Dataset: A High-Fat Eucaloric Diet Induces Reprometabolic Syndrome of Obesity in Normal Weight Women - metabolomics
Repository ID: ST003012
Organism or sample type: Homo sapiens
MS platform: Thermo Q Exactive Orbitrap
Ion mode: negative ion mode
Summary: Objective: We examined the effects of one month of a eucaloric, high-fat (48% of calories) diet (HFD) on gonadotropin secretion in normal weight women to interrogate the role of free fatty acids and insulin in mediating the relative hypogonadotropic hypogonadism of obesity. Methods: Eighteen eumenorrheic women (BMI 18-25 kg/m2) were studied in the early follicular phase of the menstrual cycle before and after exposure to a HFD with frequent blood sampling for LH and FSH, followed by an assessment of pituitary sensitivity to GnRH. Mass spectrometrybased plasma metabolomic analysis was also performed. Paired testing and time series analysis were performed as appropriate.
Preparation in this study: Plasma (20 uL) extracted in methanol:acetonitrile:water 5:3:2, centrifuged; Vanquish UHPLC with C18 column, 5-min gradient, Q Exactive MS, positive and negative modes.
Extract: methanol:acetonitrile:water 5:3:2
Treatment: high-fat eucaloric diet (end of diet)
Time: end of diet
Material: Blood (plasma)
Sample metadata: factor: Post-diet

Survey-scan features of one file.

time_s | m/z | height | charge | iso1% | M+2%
2 | 100.998 | 1.3e5 | - | - | -
3 | 83.026 | 1.6e4 | - | - | -
5 | 118.926 | 1.5e5 | - | - | -
5 | 115.002 | 1.4e4 | - | - | -
7 | 117.931 | 1.2e4 | - | - | -
7 | 115.002 | 1.5e4 | - | - | -
10 | 138.018 | 1.4e4 | - | - | -
10 | 145.051 | 2.4e4 | - | - | -
12 | 100.998 | 1.3e5 | - | - | -
12 | 116.923 | 4.6e4 | - | - | -
13 | 116.924 | 4.1e4 | - | - | -
14 | 131.035 | 1.6e4 | - | - | -
17 | 118.926 | 1.8e5 | - | - | -
18 | 208.940 | 1.2e4 | - | - | -
21 | 118.926 | 1.7e5 | - | - | -
22 | 115.002 | 1.5e4 | - | - | -
24 | 116.961 | 2.5e4 | - | - | -
26 | 172.965 | 1.5e4 | - | - | -
27 | 118.926 | 1.6e5 | - | - | -
27 | 116.923 | 4.2e4 | - | - | -
28 | 216.853 | 1.1e5 | - | - | -
28 | 294.831 | 4.9e4 | - | - | -
28 | 465.971 | 2.8e5 | - | - | -
28 | 718.992 | 1.4e5 | - | - | -
28 | 365.988 | 1.0e5 | - | - | -
29 | 380.999 | 4.0e5 | - | - | -
29 | 692.016 | 3.8e5 | - | - | -
29 | 420.010 | 1.9e5 | - | - | -
29 | 317.991 | 1.8e5 | - | - | -
29 | 522.507 | 1.6e5 | - | - | -
29 | 696.512 | 1.2e5 | - | - | -
29 | 345.985 | 1.2e5 | - | - | -
29 | 695.511 | 1.0e5 | - | - | -
29 | 286.000 | 7.4e4 | - | - | -
29 | 355.997 | 4.8e4 | - | - | -
29 | 83.026 | 1.8e4 | - | - | -
29 | 299.008 | 3.9e5 | - | - | -
29 | 304.001 | 3.7e5 | - | - | -
29 | 641.092 | 2.9e5 | 1 | 29 | -
29 | 259.013 | 2.8e5 | - | - | -
29 | 687.526 | 2.5e5 | 2 | 59 | -
29 | 686.527 | 1.7e5 | - | - | -
29 | 685.527 | 1.5e5 | 2 | 75 | -
29 | 445.969 | 1.5e5 | - | - | -
29 | 290.005 | 1.4e5 | - | - | -
29 | 161.960 | 1.4e5 | - | - | -
29 | 522.007 | 1.2e5 | - | - | -
29 | 230.982 | 1.2e5 | - | - | -
29 | 87.001 | 1.0e5 | - | - | -
29 | 521.007 | 9.8e4 | 2 | 84 | -
29 | 689.021 | 9.8e4 | - | - | -
29 | 313.996 | 9.7e4 | - | - | -
29 | 188.947 | 9.5e4 | - | - | -
29 | 363.996 | 9.2e4 | - | - | -
29 | 215.023 | 5.6e4 | - | - | -
29 | 391.009 | 1.1e5 | - | - | -
29 | 366.008 | 1.1e5 | - | - | -
29 | 255.018 | 1.0e5 | - | - | -
29 | 354.012 | 9.4e4 | - | - | -
29 | 370.981 | 9.3e4 | - | - | -
29 | 86.751 | 9.1e4 | - | - | -
29 | 75.228 | 6.2e4 | - | - | -
29 | 185.994 | 5.6e4 | - | - | -
30 | 356.993 | 2.8e5 | - | - | -
30 | 677.541 | 2.8e5 | 1 | 63 | -
30 | 176.992 | 1.9e5 | - | - | -
30 | 202.987 | 1.7e5 | - | - | -
30 | 229.984 | 1.5e5 | - | - | -
30 | 217.003 | 1.4e5 | - | - | -
30 | 180.498 | 1.4e5 | - | - | -
30 | 143.959 | 1.3e5 | - | - | -
30 | 262.009 | 9.8e4 | - | - | -
30 | 112.039 | 7.7e4 | - | - | -
30 | 243.990 | 6.8e4 | - | - | -
30 | 176.001 | 3.3e5 | - | - | -
30 | 339.015 | 2.7e5 | - | - | -
30 | 140.002 | 1.6e5 | - | - | -
30 | 283.026 | 1.4e5 | - | - | -
30 | 583.175 | 1.3e5 | - | - | -
30 | 361.020 | 1.2e5 | - | - | -
30 | 254.994 | 1.2e5 | - | - | -
30 | 73.230 | 1.0e5 | - | - | -
30 | 263.010 | 9.2e4 | - | - | -
30 | 171.000 | 4.1e5 | - | - | -
30 | 299.020 | 2.7e5 | - | - | -
30 | 354.994 | 2.5e5 | - | - | -
30 | 271.025 | 1.9e5 | - | - | -
30 | 256.001 | 1.9e5 | - | - | -
30 | 345.026 | 1.8e5 | - | - | -
30 | 305.063 | 1.8e5 | - | - | -
30 | 328.023 | 1.7e5 | - | - | -
30 | 269.010 | 1.5e5 | - | - | -
30 | 214.025 | 1.5e5 | - | - | -
30 | 254.982 | 1.3e5 | - | - | -
30 | 259.019 | 1.2e5 | - | - | -
30 | 240.043 | 1.2e5 | - | - | -
30 | 186.979 | 1.1e5 | - | - | -
30 | 183.993 | 9.7e4 | - | - | -
30 | 337.021 | 8.4e4 | - | - | -
31 | 130.032 | 4.1e5 | - | - | -
31 | 100.039 | 4.0e5 | - | - | -
31 | 272.065 | 2.9e5 | - | - | -
31 | 202.095 | 2.6e5 | - | - | -
31 | 172.008 | 2.5e5 | - | - | -
31 | 158.045 | 2.5e5 | - | - | -
31 | 98.965 | 2.3e5 | - | - | -
31 | 211.987 | 2.3e5 | - | - | -
31 | 444.971 | 2.2e5 | - | - | -
31 | 98.963 | 2.2e5 | - | - | -
31 | 97.958 | 1.9e5 | - | - | -
31 | 273.073 | 1.8e5 | - | - | -
31 | 833.574 | 1.8e5 | - | - | -
31 | 185.971 | 1.5e5 | - | - | -
31 | 82.258 | 1.5e5 | - | - | -
31 | 97.967 | 1.4e5 | - | - | -
31 | 257.008 | 1.3e5 | - | - | -
31 | 286.982 | 1.1e5 | - | - | -
31 | 375.036 | 1.1e5 | - | - | -
31 | 163.024 | 1.1e5 | - | - | -
31 | 192.503 | 9.8e4 | - | - | -
31 | 257.022 | 9.1e4 | - | - | -
31 | 129.066 | 7.7e4 | - | - | -
31 | 75.228 | 7.3e4 | - | - | -
31 | 112.936 | 3.5e5 | - | - | -
31 | 194.927 | 3.3e5 | - | - | -
31 | 129.018 | 2.9e5 | - | - | -
31 | 659.570 | 2.7e5 | - | - | -
31 | 184.985 | 2.4e5 | - | - | -
31 | 88.039 | 2.3e5 | - | - | -
31 | 96.008 | 2.2e5 | - | - | -
31 | 72.771 | 2.0e5 | - | - | -
31 | 496.046 | 1.9e5 | - | - | -
31 | 367.005 | 1.8e5 | - | - | -
31 | 264.952 | 1.8e5 | - | - | -
31 | 951.159 | 1.7e5 | - | - | -
31 | 212.959 | 1.6e5 | - | - | -
31 | 316.993 | 1.6e5 | - | - | -
31 | 73.231 | 1.5e5 | - | - | -
31 | 352.015 | 1.4e5 | - | - | -
31 | 177.003 | 1.4e5 | - | - | -
31 | 323.001 | 1.2e5 | - | - | -
31 | 563.115 | 1.2e5 | - | - | -
31 | 545.106 | 1.1e5 | - | - | -
31 | 387.036 | 1.1e5 | - | - | -
31 | 171.076 | 9.9e4 | - | - | -
31 | 177.992 | 9.7e4 | - | - | -
31 | 290.100 | 4.1e5 | - | - | -
31 | 330.095 | 2.6e5 | - | - | -
31 | 327.015 | 2.6e5 | - | - | -
31 | 231.062 | 2.3e5 | - | - | -
31 | 101.047 | 2.0e5 | - | - | -
31 | 247.093 | 1.9e5 | - | - | -
31 | 169.977 | 1.7e5 | - | - | -
31 | 663.062 | 1.3e5 | - | - | -
31 | 462.069 | 1.2e5 | - | - | -
31 | 208.857 | 1.2e5 | - | - | -
31 | 552.025 | 1.1e5 | - | - | -
31 | 168.913 | 1.0e5 | - | - | -
31 | 719.091 | 8.5e4 | - | - | -
32 | 160.024 | 4.1e5 | - | - | -
32 | 757.043 | 3.9e5 | - | - | -
32 | 132.953 | 3.8e5 | - | - | -
32 | 173.056 | 3.7e5 | - | - | -
32 | 402.954 | 3.4e5 | - | - | -
32 | 117.018 | 3.1e5 | - | - | -
32 | 102.018 | 2.4e5 | - | - | -
32 | 543.038 | 2.3e5 | - | - | -
32 | 172.829 | 2.0e5 | - | - | -
32 | 206.860 | 1.6e5 | - | - | -
32 | 775.016 | 1.6e5 | 1 | 49 | -
32 | 209.030 | 1.6e5 | - | - | -
32 | 643.091 | 1.2e5 | - | - | -
32 | 649.046 | 1.0e5 | - | - | -
32 | 426.022 | 1.0e5 | - | - | -
32 | 343.961 | 9.8e4 | - | - | -
32 | 119.024 | 8.2e4 | - | - | -
32 | 355.007 | 5.9e4 | - | - | -
32 | 389.061 | 3.7e5 | - | - | -
32 | 170.832 | 3.6e5 | - | - | -
32 | 636.086 | 3.1e5 | - | - | -
32 | 168.836 | 2.7e5 | - | - | -
32 | 353.996 | 2.7e5 | - | - | -
32 | 672.063 | 2.5e5 | - | - | -
32 | 194.936 | 2.2e5 | - | - | -
32 | 446.976 | 1.5e5 | - | - | -
32 | 411.031 | 1.5e5 | - | - | -
32 | 552.524 | 1.4e5 | - | - | -
32 | 396.992 | 1.2e5 | - | - | -
32 | 182.056 | 7.7e4 | - | - | -
33 | 148.863 | 4.1e5 | - | - | -
33 | 351.012 | 4.1e5 | - | - | -
33 | 176.935 | 3.2e5 | - | - | -
33 | 445.979 | 2.2e5 | - | - | -
33 | 161.841 | 1.8e5 | - | - | -
33 | 524.985 | 1.8e5 | - | - | -
33 | 441.972 | 1.5e5 | - | - | -
33 | 772.010 | 1.4e5 | - | - | -
33 | 268.871 | 1.4e5 | - | - | -
33 | 386.990 | 1.4e5 | - | - | -
33 | 448.991 | 9.0e4 | - | - | -
